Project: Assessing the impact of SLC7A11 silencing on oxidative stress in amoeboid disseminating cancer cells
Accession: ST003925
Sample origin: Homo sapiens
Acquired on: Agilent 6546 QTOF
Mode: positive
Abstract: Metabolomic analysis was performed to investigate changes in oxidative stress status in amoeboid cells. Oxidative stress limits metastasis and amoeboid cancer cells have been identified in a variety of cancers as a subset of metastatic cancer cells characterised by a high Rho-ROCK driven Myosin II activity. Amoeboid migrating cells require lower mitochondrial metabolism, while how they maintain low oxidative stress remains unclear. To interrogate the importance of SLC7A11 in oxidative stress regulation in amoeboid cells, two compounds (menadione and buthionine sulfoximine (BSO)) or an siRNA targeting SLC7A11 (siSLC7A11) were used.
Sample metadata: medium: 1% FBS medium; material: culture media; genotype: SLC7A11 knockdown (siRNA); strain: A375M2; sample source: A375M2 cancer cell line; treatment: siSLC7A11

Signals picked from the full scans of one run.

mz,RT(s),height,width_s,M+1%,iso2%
310.074,421,3.6e4,11,-,-
587.199,421,3.2e4,5,28,-
757.145,421,2.9e4,5,28,-
276.093,421,2.5e4,9,-,-
492.046,421,2.2e4,6,19,-
852.297,421,1.9e4,4,41,-
603.165,421,1.8e4,6,39,-
779.126,421,1.7e4,5,37,-
313.148,421,1.5e4,11,-,-
661.993,421,1.4e4,6,-,-
763.160,421,1.2e4,4,-,-
470.055,421,1.2e4,6,32,-
136.038,421,1.2e4,8,-,-
108.043,421,1.0e4,9,-,-
785.143,421,9.8e3,5,-,-
175.106,421,9.3e3,8,-,-
266.079,421,9.1e3,7,-,-
112.038,421,8.3e3,7,-,-
795.091,421,7.8e3,4,-,-
174.122,421,7.6e3,6,-,-
151.046,421,7.5e3,8,-,-
955.089,421,7.4e3,4,-,-
801.109,421,7.1e3,5,-,-
874.277,421,7.0e3,4,-,-
977.069,421,7.0e3,4,-,-
880.293,421,7.0e3,4,-,-
668.009,421,6.3e3,7,-,-
508.013,422,2.6e4,7,-,-
220.067,422,1.5e4,4,-,-
510.146,422,1.2e4,5,-,-
683.975,422,1.1e4,7,-,-
609.181,422,1.0e4,5,-,-
228.085,422,8.0e3,6,-,-
825.287,422,7.7e3,4,-,-
115.075,422,6.6e3,7,-,-
705.956,422,6.3e3,6,-,-
574.120,423,4.2e4,6,23,15
554.173,423,2.3e4,5,-,-
576.153,423,9.9e3,4,-,-
730.134,423,8.7e3,5,-,-
798.277,423,7.5e3,4,-,-
538.195,423,7.0e3,5,-,-
590.083,423,6.6e3,6,-,-
527.161,424,2.0e4,5,-,-
481.002,424,1.4e4,5,-,-
549.144,424,1.0e4,5,-,-
465.035,424,7.1e3,5,-,-
118.085,424,7.0e3,7,-,-
194.116,424,6.6e3,7,-,-
239.101,425,3.8e4,8,15,-
325.086,425,1.2e4,4,-,-
771.265,425,1.1e4,4,-,-
495.032,425,9.2e3,5,-,-
268.109,425,7.4e3,5,-,-
237.130,426,4.2e4,7,17,-
401.163,426,3.1e4,6,21,-
164.080,426,2.9e4,6,12,-
136.086,426,2.8e4,6,-,-
108.055,426,2.1e4,7,-,-
134.070,426,1.9e4,7,-,-
122.070,426,1.9e4,7,-,-
120.054,426,1.8e4,8,-,-
111.054,426,1.8e4,7,-,-
168.062,426,1.7e4,5,-,-
423.144,426,1.6e4,12,25,-
139.049,426,1.3e4,6,-,-
263.112,426,1.1e4,6,-,-
207.122,426,1.1e4,6,-,-
178.096,426,1.0e4,7,-,-
193.105,426,9.6e3,7,-,-
135.054,426,7.9e3,7,-,-
229.116,426,7.0e3,10,-,-
170.091,427,3.4e4,7,11,-
251.148,427,3.0e4,7,15,-
158.959,427,1.7e4,7,-,-
176.080,427,1.7e4,7,-,-
107.059,427,1.2e4,7,-,-
146.059,427,9.9e3,5,-,-
112.086,427,7.7e3,5,-,-
104.070,427,7.5e3,5,-,-
150.101,427,6.4e3,4,-,-
160.059,427,6.2e3,7,-,-
120.010,428,4.5e4,5,-,-
100.021,428,3.4e4,5,-,-
769.090,428,2.9e4,5,32,25
153.064,428,2.8e4,20,9,-
731.144,428,2.8e4,5,37,-
277.029,428,2.6e4,6,-,-
323.130,428,2.5e4,7,18,-
238.117,428,2.3e4,6,-,-
284.122,428,2.2e4,8,-,-
217.062,428,2.1e4,6,-,-
945.054,428,1.6e4,5,35,26
427.179,428,1.4e4,5,-,-
929.086,428,1.3e4,5,-,-
213.085,428,1.3e4,8,-,-
564.009,428,1.3e4,7,26,43
755.946,428,1.2e4,6,-,-
128.015,428,1.1e4,6,-,-
907.105,428,1.0e4,4,34,-
113.070,428,1.0e4,9,-,-
141.064,428,8.8e3,11,-,-
302.168,428,8.7e3,6,-,-
241.029,428,8.2e3,4,-,-
177.997,428,7.9e3,4,-,-
370.070,428,7.3e3,5,-,-
104.999,428,6.8e3,4,-,-
153.978,428,6.0e3,5,-,-
617.932,428,6.0e3,4,-,-
1121.014,428,6.0e3,4,-,-
165.030,429,2.5e4,8,-,-
355.141,429,2.3e4,9,24,-
753.123,429,1.8e4,5,42,42
601.966,429,1.5e4,8,23,-
311.151,429,1.5e4,8,-,-
824.089,429,1.1e4,7,31,-
951.066,429,1.0e4,6,-,-
775.106,429,9.8e3,6,43,-
449.161,429,9.3e3,6,-,-
967.033,429,8.5e3,6,-,-
101.070,429,8.4e3,29,-,-
739.979,429,6.1e3,6,-,-
153.997,429,5.9e3,4,-,-
648.126,430,3.9e4,8,31,14
586.000,430,1.4e4,9,-,-
109.004,430,1.1e4,8,-,-
632.148,430,8.7e3,8,59,-
777.928,430,7.5e3,9,-,-
862.035,430,5.9e3,11,-,-
410.039,431,3.4e4,8,22,13
144.101,431,3.0e4,6,-,-
175.106,431,8.5e3,8,-,-
846.065,431,7.6e3,11,-,-
607.982,431,7.6e3,10,-,-
670.107,431,7.4e3,8,-,-
432.021,431,6.3e3,8,-,-
799.910,431,6.2e3,10,-,-
914.202,431,6.1e3,6,-,-
771.265,432,4.0e4,5,42,11
256.163,432,3.6e4,5,11,-
527.162,432,3.4e4,6,29,-
370.125,432,3.0e4,6,17,-
249.082,432,2.4e4,6,-,-
549.144,432,2.2e4,5,23,-
304.148,432,2.2e4,9,-,-
725.103,432,2.1e4,6,31,-
423.134,432,2.1e4,5,39,26
483.136,432,2.0e4,5,-,-
511.189,432,2.0e4,5,41,-
574.120,432,1.9e4,5,-,-
269.108,432,1.8e4,12,-,-
793.246,432,1.6e4,5,-,-
396.895,432,1.5e4,6,-,-
533.171,432,1.4e4,5,-,-
799.259,432,1.4e4,6,42,-
285.103,432,1.3e4,12,-,-
465.034,432,1.3e4,5,-,-
402.073,432,1.3e4,5,-,-
656.964,432,1.3e4,5,-,-
354.148,432,1.2e4,6,-,-
418.877,432,1.2e4,6,-,-
747.087,432,1.2e4,5,-,-
433.165,432,1.1e4,12,-,-
658.256,432,1.1e4,4,-,-
815.229,432,1.1e4,4,-,-
821.244,432,1.0e4,4,-,-
183.101,432,9.9e3,16,-,-
283.066,432,9.6e3,5,-,-
725.325,432,9.4e3,24,44,-
440.859,432,9.1e3,4,-,-
678.946,432,8.3e3,4,-,-
1013.171,432,8.1e3,4,-,-
467.160,432,7.0e3,4,-,-
985.176,432,7.0e3,5,-,-
700.928,432,6.2e3,6,-,-
305.049,432,6.1e3,4,-,-
703.124,433,3.2e4,5,24,-
555.158,433,2.6e4,8,25,-
481.002,433,2.4e4,6,-,-
258.143,433,1.6e4,7,-,-
309.153,433,1.5e4,6,-,-
460.023,433,1.3e4,7,-,-
352.145,433,1.1e4,4,-,-
741.070,433,1.0e4,5,-,-
374.912,433,8.8e3,29,-,-
307.062,433,7.9e3,9,-,-
502.983,433,6.8e3,6,-,-
436.975,433,6.8e3,5,-,-
917.033,433,6.6e3,4,-,-
269.055,434,3.0e4,6,16,-
132.043,434,2.4e4,6,-,-
158.127,434,2.3e4,6,-,-
158.058,434,2.0e4,5,-,-
203.080,434,1.7e4,6,-,-
294.140,434,1.0e4,4,-,-
297.154,434,9.4e3,8,-,-
327.113,434,8.4e3,6,-,-
753.099,434,7.6e3,8,-,-
111.091,434,6.2e3,21,-,-
157.075,435,1.6e4,6,-,-
110.974,435,1.5e4,23,-,-
201.077,435,1.2e4,14,-,-
731.118,435,1.1e4,8,29,-
182.043,435,9.4e3,13,-,-
539.178,435,7.1e3,6,-,-
130.085,435,7.1e3,10,-,-
511.131,435,7.0e3,6,-,-
140.080,435,6.0e3,5,-,-
487.015,436,3.1e4,8,16,-
262.163,436,2.7e4,5,-,-
247.083,436,1.9e4,7,-,-
317.069,436,1.7e4,8,-,-
125.070,436,1.5e4,15,-,-
583.152,436,1.3e4,5,-,-
176.080,436,1.0e4,5,-,-
124.075,436,9.0e3,10,-,-
158.079,436,8.9e3,9,-,-
155.116,436,7.5e3,12,-,-
259.127,436,7.5e3,6,-,-
281.108,436,6.9e3,12,-,-
315.093,436,6.1e3,11,-,-
142.085,437,4.2e4,14,18,11
320.071,437,4.0e4,6,15,-
231.132,437,3.8e4,5,-,-
579.985,437,3.2e4,6,-,-
169.132,437,3.1e4,14,-,-
122.026,437,3.1e4,6,-,-
404.023,437,2.6e4,5,-,-
126.000,437,2.5e4,5,-,-
151.982,437,2.3e4,5,-,-
190.069,437,2.0e4,5,-,-
168.063,437,2.0e4,6,-,-
144.064,437,1.6e4,5,-,-
120.010,437,1.5e4,5,-,-
311.052,437,1.3e4,7,-,-
237.119,437,1.1e4,7,-,-
676.120,437,1.1e4,5,-,-
100.020,437,1.1e4,6,-,-
166.071,437,1.1e4,5,-,-
755.946,437,9.3e3,6,-,-
214.125,437,7.2e3,14,-,-
852.081,437,7.0e3,7,-,-
140.069,437,6.7e3,7,-,-
146.058,437,6.3e3,7,-,-
523.166,437,6.2e3,11,-,-
471.037,437,6.1e3,6,-,-
198.119,437,5.9e3,13,-,-
186.075,438,2.0e4,5,-,-
122.059,438,1.0e4,14,-,-
273.142,439,1.3e4,6,-,-
153.039,439,6.4e3,10,-,-
245.146,440,2.1e4,8,-,-
434.209,440,1.7e4,7,25,-
292.125,440,9.8e3,6,-,-
401.006,440,8.7e3,6,-,-
378.173,440,8.4e3,6,-,-
132.064,440,7.5e3,8,-,-
266.106,440,6.5e3,15,-,-
253.047,440,5.9e3,21,-,-
439.110,441,4.3e4,5,-,-
153.101,441,3.2e4,15,-,-
139.085,441,3.1e4,21,-,-
127.060,441,3.0e4,20,-,-
239.032,441,3.0e4,15,13,-
703.124,441,2.6e4,5,-,-
634.983,441,2.6e4,6,16,-
259.072,441,2.5e4,6,17,-
213.068,441,2.3e4,6,-,-
771.265,441,1.9e4,4,-,-
414.994,441,1.7e4,15,-,-
380.091,441,1.6e4,6,-,-
443.043,441,1.6e4,7,28,-
725.099,441,1.3e4,5,-,-
182.108,441,1.3e4,18,-,-
285.036,441,1.1e4,15,-,-
423.133,441,1.0e4,5,-,-
311.119,441,9.9e3,6,-,-
137.070,441,9.6e3,6,-,-
741.070,441,9.1e3,5,-,-
917.032,441,7.7e3,5,-,-
529.179,441,7.1e3,12,-,-
399.016,441,6.4e3,5,-,-
141.101,441,5.9e3,6,-,-
217.116,442,3.7e4,13,13,-
159.064,442,1.9e4,6,-,-
146.080,442,1.5e4,7,-,-
496.967,442,1.5e4,7,-,-
507.199,442,1.2e4,6,-,-
102.054,442,1.1e4,17,-,-
295.107,442,1.1e4,4,-,-
479.141,442,1.1e4,12,-,-
337.146,442,1.1e4,5,-,-
656.960,442,9.7e3,6,-,-
150.054,442,9.5e3,8,-,-
699.129,442,9.0e3,8,-,-
144.101,442,8.7e3,5,-,-
672.929,442,8.5e3,6,-,-
767.270,442,8.3e3,4,-,-
173.090,442,6.0e3,17,-,-
130.064,443,3.5e4,6,-,-
175.085,443,2.1e4,5,-,-
158.043,443,2.0e4,6,-,-
136.038,443,1.5e4,5,-,-
165.030,443,1.4e4,9,-,-
221.090,443,1.3e4,15,-,-
109.004,443,1.0e4,7,-,-
321.100,443,8.3e3,5,-,-
182.056,443,6.7e3,6,-,-
152.055,444,3.2e4,8,-,-
291.098,444,3.0e4,11,-,-
279.072,444,1.3e4,7,-,-
787.278,444,1.2e4,4,-,-
204.047,444,1.1e4,9,-,-
320.094,444,1.1e4,7,-,-
297.099,444,1.0e4,10,-,-
547.170,444,9.6e3,5,-,-
167.116,444,8.7e3,14,-,-
519.170,444,7.9e3,7,-,-
630.986,444,7.7e3,10,-,-
461.043,444,6.2e3,13,-,-
455.026,445,2.9e4,6,-,-
525.188,445,2.5e4,5,31,-
279.064,445,2.2e4,12,-,-
194.102,445,2.0e4,6,-,-
243.121,445,1.7e4,14,-,-
398.126,445,1.3e4,6,-,-
151.060,445,1.1e4,8,-,-
638.234,445,1.1e4,6,40,-
477.007,445,1.1e4,8,-,-
492.973,445,6.7e3,5,-,-
309.091,445,6.5e3,8,-,-
301.053,445,6.5e3,7,-,-
439.048,445,5.8e3,5,-,-
551.163,446,1.3e4,14,-,-
240.082,446,9.1e3,12,-,-
149.025,446,6.6e3,12,-,-
202.061,446,5.8e3,5,-,-
311.052,447,3.1e4,6,15,-
317.069,447,3.0e4,6,-,-
616.254,447,2.2e4,7,39,-
445.079,447,2.0e4,7,22,-
583.151,447,1.8e4,4,-,-
211.142,447,1.7e4,6,-,-
739.341,447,1.7e4,9,37,-
662.976,447,1.2e4,7,-,-
471.038,447,1.1e4,6,-,-
186.056,447,8.5e3,8,-,-
285.019,447,7.9e3,14,-,-
415.215,447,7.3e3,8,-,-
493.029,447,6.5e3,6,-,-
137.045,448,4.1e4,7,-,-
232.076,448,4.0e4,5,25,-
508.995,448,1.5e4,7,-,-
439.211,448,1.2e4,9,27,-
666.236,448,1.2e4,6,40,-
398.200,448,1.1e4,9,-,-
301.157,448,1.1e4,7,-,-
524.961,448,1.1e4,7,-,-
212.087,448,1.0e4,7,-,-
147.076,448,9.9e3,10,-,-
222.068,448,9.7e3,5,-,-
154.047,448,9.0e3,11,-,-
231.068,448,8.2e3,5,-,-
245.084,448,6.9e3,8,-,-
330.127,448,6.4e3,7,-,-
684.959,448,6.3e3,5,-,-
173.080,448,6.2e3,5,-,-
149.081,448,6.1e3,5,-,-
146.070,448,6.0e3,4,-,-
249.052,448,5.9e3,7,-,-
675.290,449,4.0e4,4,34,-
262.114,449,3.8e4,5,-,-
392.118,449,3.2e4,7,20,12
305.083,449,2.5e4,7,16,-
343.090,449,1.8e4,10,-,-
112.075,449,1.5e4,6,-,-
235.106,449,1.4e4,12,20,-
152.069,449,1.2e4,15,-,-
179.036,449,9.2e3,10,-,-
658.239,449,8.4e3,5,-,-
338.108,449,7.9e3,4,-,-
229.116,449,7.8e3,6,-,-
336.089,449,6.0e3,7,-,-
239.112,450,2.8e4,12,-,-
681.253,450,1.3e4,4,-,-
313.137,450,1.2e4,5,-,-
237.083,450,9.9e3,6,-,-
261.093,450,9.4e3,12,-,-
134.059,450,6.2e3,12,-,-
167.091,451,3.0e4,6,-,-
102.925,451,2.3e4,23,-,-
177.101,451,2.1e4,5,-,-
184.114,451,8.0e3,15,-,-
199.141,451,6.2e3,5,-,-
122.095,452,3.6e4,7,12,-
236.898,452,3.0e4,23,-,-
116.940,452,2.4e4,22,-,-
428.825,452,1.7e4,28,-,-
180.928,452,1.4e4,26,-,-
218.938,452,9.6e3,31,-,-
